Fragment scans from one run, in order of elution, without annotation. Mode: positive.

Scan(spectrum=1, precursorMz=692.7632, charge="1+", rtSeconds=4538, data=[(329.402,15),(380.659,15),(412.687,9),(454.745,11),(492.764,6),(496.815,9),(538.820,40),(675.017,100),(675.989,58)])

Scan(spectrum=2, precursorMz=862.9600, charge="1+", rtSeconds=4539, data=[(282.316,13),(283.319,8),(296.331,29),(297.335,19),(300.326,100),(301.329,64),(302.332,8),(328.357,7),(329.361,6),(338.378,8),(339.381,7),(352.394,15),(353.397,12),(356.389,49),(357.392,42),(843.945,14),(844.948,10),(862.961,50)])

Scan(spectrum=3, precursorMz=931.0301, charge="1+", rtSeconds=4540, data=[(590.662,1),(618.692,7),(619.695,3),(622.686,1),(646.723,3),(647.727,1),(913.020,4),(914.025,2),(915.024,1),(931.030,100)])

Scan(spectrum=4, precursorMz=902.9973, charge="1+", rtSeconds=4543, data=[(590.916,18),(591.950,6),(603.867,10),(646.977,11),(884.592,5),(885.329,59),(886.303,100)])

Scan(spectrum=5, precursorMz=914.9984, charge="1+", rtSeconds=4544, data=[(880.250,22),(896.618,27),(897.331,71),(898.384,100)])

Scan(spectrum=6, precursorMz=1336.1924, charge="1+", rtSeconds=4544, data=[(109.881,15),(165.865,18),(201.072,18),(201.894,15),(201.906,15),(211.891,15),(221.123,15),(285.945,15),(364.964,17),(469.701,20),(481.691,16),(681.863,18),(887.417,17),(1206.573,15),(1230.987,20),(1233.611,26),(1297.743,35),(1336.177,100)])

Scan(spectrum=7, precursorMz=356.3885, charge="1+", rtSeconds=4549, data=[(103.086,100),(141.181,11),(219.249,19),(221.245,17),(232.093,11),(253.292,13),(256.274,11),(266.048,9),(267.143,9),(268.321,17),(284.329,12),(286.262,20),(297.276,48),(310.375,23),(311.335,50),(315.300,11),(320.372,33),(340.270,40)])

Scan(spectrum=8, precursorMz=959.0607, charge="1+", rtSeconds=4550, data=[(594.915,3),(646.936,4),(651.028,2),(716.886,2),(860.198,3),(881.301,3),(882.980,2),(898.515,3),(899.260,7),(901.248,15),(915.256,2),(923.315,6),(924.276,6),(927.405,3),(940.287,13),(941.397,50),(942.316,100),(943.310,2)])

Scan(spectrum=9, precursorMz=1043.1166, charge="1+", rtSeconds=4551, data=[(104.872,64),(106.951,39),(109.102,47),(184.072,77),(205.850,52),(239.995,48),(296.092,51),(428.315,43),(442.164,51),(444.289,53),(522.444,48),(639.505,49),(738.334,52),(745.363,55),(804.391,47),(804.617,53),(1025.147,100)])

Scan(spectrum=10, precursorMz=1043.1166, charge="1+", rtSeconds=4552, data=[(538.839,5),(716.999,3),(837.659,3),(936.150,3),(969.449,6),(983.319,5),(985.195,4),(990.457,15),(996.014,4),(997.395,2),(999.052,2),(1007.704,14),(1008.488,100),(1011.394,7),(1024.436,6),(1025.369,35),(1026.406,46),(1032.258,3)])

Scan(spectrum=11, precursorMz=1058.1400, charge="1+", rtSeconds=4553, data=[(633.857,6),(806.927,6),(973.138,9),(988.311,10),(998.333,10),(999.575,15),(1000.320,5),(1001.632,8),(1005.387,8),(1013.863,8),(1014.780,8),(1023.432,48),(1026.340,11),(1028.794,6),(1039.810,41),(1040.521,79),(1041.506,100),(1042.814,7)])

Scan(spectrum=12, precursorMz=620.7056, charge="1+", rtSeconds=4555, data=[(602.753,100)])

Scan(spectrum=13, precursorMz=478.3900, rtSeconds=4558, data=[(95.086,2),(102.128,18),(103.131,5),(109.101,4),(111.117,2),(123.117,3),(137.133,3),(167.995,3),(263.901,22),(281.912,13),(304.905,18),(322.915,36),(359.843,8),(360.839,69),(394.846,3),(418.856,23),(419.853,100),(437.860,4)])

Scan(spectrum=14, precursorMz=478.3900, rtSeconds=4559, data=[(361.348,13),(376.780,8),(393.464,6),(401.716,8),(417.779,9),(419.741,33),(421.466,15),(434.723,8),(435.519,7),(436.417,6),(442.470,8),(443.484,8),(448.472,7),(450.665,6),(459.695,30),(461.549,100),(462.501,9),(469.799,6)])

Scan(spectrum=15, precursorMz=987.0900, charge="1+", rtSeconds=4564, data=[(631.794,2),(664.096,1),(687.799,2),(782.005,1),(888.063,2),(903.404,2),(926.341,3),(927.211,4),(928.175,2),(929.197,3),(941.473,2),(943.367,2),(951.314,4),(952.293,5),(955.163,2),(968.361,18),(969.414,52),(970.309,100)])

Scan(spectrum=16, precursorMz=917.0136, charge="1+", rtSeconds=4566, data=[(552.784,2),(576.884,3),(618.982,2),(772.816,2),(829.890,3),(845.196,8),(857.586,4),(858.514,3),(871.606,4),(873.550,5),(881.223,4),(882.385,6),(883.283,2),(898.353,7),(899.254,38),(900.277,100),(901.160,2),(907.741,2)])

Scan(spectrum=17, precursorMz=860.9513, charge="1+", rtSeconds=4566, data=[(272.294,1),(282.315,2),(296.331,5),(300.326,23),(328.357,2),(338.378,2),(352.394,3),(356.389,13),(842.941,4),(860.951,100)])

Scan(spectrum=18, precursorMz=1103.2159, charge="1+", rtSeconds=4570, data=[(329.388,6),(485.197,7),(500.767,6),(545.532,7),(725.154,11),(806.128,7),(925.370,11),(934.235,14),(957.224,6),(999.719,11),(1026.487,10),(1043.662,17),(1045.593,7),(1047.499,12),(1060.496,7),(1061.677,6),(1085.467,100),(1086.395,17)])

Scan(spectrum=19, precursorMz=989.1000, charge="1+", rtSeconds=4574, data=[(111.117,41),(123.117,37),(143.890,37),(195.808,34),(204.913,34),(317.302,32),(356.388,100),(357.106,32),(383.734,48),(396.289,40),(507.736,37),(551.902,32),(577.652,35),(668.242,42),(740.137,39),(758.033,39),(893.595,37),(958.286,42)])

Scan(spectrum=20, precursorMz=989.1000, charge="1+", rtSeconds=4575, data=[(589.908,3),(621.705,2),(635.013,3),(749.035,3),(850.914,3),(859.328,3),(868.278,3),(870.801,4),(904.525,3),(908.503,2),(925.425,3),(929.173,10),(944.524,3),(954.211,5),(960.882,2),(970.538,23),(971.465,49),(972.366,100)])

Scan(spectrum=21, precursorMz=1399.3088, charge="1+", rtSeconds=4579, data=[(547.134,4),(590.529,4),(712.100,5),(805.232,4),(871.754,5),(961.236,5),(1031.198,4),(1091.613,7),(1096.454,5),(1097.356,6),(1124.331,4),(1159.885,4),(1227.685,6),(1301.826,4),(1381.790,7),(1382.712,14),(1383.667,100),(1384.554,11)])

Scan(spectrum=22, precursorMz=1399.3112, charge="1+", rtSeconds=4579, data=[(407.408,5),(517.477,5),(551.877,6),(561.853,5),(586.070,5),(619.859,5),(681.969,8),(713.994,5),(960.270,6),(1022.327,6),(1147.250,6),(1158.379,5),(1226.558,6),(1232.563,6),(1274.606,5),(1317.560,7),(1381.634,13),(1382.767,100)])

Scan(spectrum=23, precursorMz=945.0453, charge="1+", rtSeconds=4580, data=[(97.101,8),(100.881,4),(111.117,8),(119.145,4),(189.014,4),(259.253,4),(299.062,4),(367.871,4),(376.987,4),(422.398,4),(467.463,4),(533.028,4),(575.689,4),(624.388,5),(629.779,4),(880.430,4),(910.307,4),(945.048,100)])

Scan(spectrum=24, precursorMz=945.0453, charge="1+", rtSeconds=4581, data=[(604.947,1),(622.976,2),(647.122,1),(783.023,2),(860.181,1),(885.185,2),(886.763,2),(888.113,2),(891.282,1),(899.261,2),(908.411,1),(909.225,1),(910.212,2),(913.312,1),(927.089,26),(928.208,100),(929.167,1)])

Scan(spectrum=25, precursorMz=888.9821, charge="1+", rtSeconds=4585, data=[(268.300,1),(272.294,3),(282.316,1),(296.331,3),(300.326,14),(310.347,1),(324.362,3),(328.357,12),(338.378,2),(352.393,5),(356.388,19),(384.419,1),(870.972,5),(888.982,100)])

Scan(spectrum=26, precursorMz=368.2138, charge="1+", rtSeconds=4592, data=[(111.130,26),(141.083,24),(194.965,19),(222.230,20),(236.236,21),(238.245,46),(264.290,28),(273.322,26),(283.070,100),(287.311,37),(308.330,87),(309.357,19),(310.228,96),(326.290,58),(327.324,45),(331.784,30),(333.311,68),(349.697,62)])

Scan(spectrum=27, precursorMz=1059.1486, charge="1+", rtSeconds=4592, data=[(124.999,4),(155.060,2),(173.096,26),(175.966,2),(183.157,2),(184.073,41),(201.127,100),(219.138,6),(289.259,3),(308.816,3),(466.741,2),(558.216,3),(602.512,3),(731.741,2),(858.206,3),(953.284,2),(1002.959,2)])

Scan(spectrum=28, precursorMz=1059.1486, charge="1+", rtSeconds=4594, data=[(243.281,1),(874.013,1),(906.343,8),(918.980,1),(971.968,2),(975.484,1),(1000.045,4),(1002.228,1),(1004.276,1),(1007.528,4),(1016.099,2),(1025.321,3),(1027.297,1),(1041.693,3),(1042.596,15),(1043.430,100),(1044.314,5),(1050.923,2)])

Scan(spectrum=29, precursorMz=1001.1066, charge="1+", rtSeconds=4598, data=[(97.029,6),(150.852,6),(151.096,6),(153.989,7),(184.073,9),(228.763,7),(300.326,8),(377.037,6),(477.516,5),(490.103,6),(511.222,5),(634.092,6),(647.082,6),(720.034,6),(808.169,5),(1001.098,100)])

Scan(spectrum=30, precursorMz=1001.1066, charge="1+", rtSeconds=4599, data=[(604.823,8),(670.369,6),(798.124,6),(801.061,6),(888.556,6),(904.305,6),(938.187,7),(940.526,13),(941.853,22),(942.923,16),(957.247,7),(959.442,10),(965.370,6),(966.430,15),(983.384,84),(984.319,100),(985.055,9),(992.542,8)])

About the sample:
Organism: Homo sapiens
Mass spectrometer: LTQ Orbitrap Velos
Sample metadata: material: primary human airway epithelial cells; time: 0 h; method: lipidomics LC-MS/MS positive mode, HSS T3 column, LTQ Orbitrap Velos; treatment: icMERS-CoV infection
Dataset: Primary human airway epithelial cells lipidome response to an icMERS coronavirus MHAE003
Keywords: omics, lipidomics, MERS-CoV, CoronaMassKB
